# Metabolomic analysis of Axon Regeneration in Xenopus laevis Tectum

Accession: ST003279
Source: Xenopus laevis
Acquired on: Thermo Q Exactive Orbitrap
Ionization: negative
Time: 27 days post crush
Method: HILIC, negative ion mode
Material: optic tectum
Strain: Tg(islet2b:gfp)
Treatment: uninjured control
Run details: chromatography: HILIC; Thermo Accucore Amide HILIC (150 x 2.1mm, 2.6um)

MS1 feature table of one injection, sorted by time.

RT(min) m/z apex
4.11 194.9149 6.8e3
4.11 197.8893 6.8e3
4.11 194.9239 6.4e3
4.11 238.0931 6.4e3
4.11 192.0510 5.5e3
4.11 191.9287 5.5e3
4.11 208.8368 5.1e3
4.11 452.9237 5.1e3
4.11 267.7483 5.0e3
4.11 171.8311 4.9e3
4.11 182.8995 4.7e3
4.11 469.7129 4.6e3
4.11 247.8903 4.6e3
4.11 789.3822 4.6e3
4.11 315.8047 4.6e3
4.11 335.9987 4.4e3
4.11 163.9074 3.9e3
4.11 206.8400 3.8e3
4.11 183.9197 3.6e3
4.11 306.7728 3.5e3
4.11 181.8384 3.3e3
4.11 252.0144 3.2e3
4.11 234.7615 3.0e3
4.11 212.8820 3.0e3
4.11 258.0564 2.9e3
4.11 301.1005 2.8e3
4.13 142.8958 3.3e4
4.13 197.8034 2.1e4
4.13 195.8163 1.5e4
4.13 244.8069 1.2e4
4.13 172.0929 6.2e3
4.13 182.0218 4.7e3
4.13 200.8714 4.4e3
4.13 239.7933 4.3e3
4.13 211.0585 3.5e3
4.13 127.8690 3.0e3
4.13 122.8931 2.9e3
4.13 258.8193 2.6e3
4.13 178.8334 2.3e3
4.15 179.8618 1.4e4
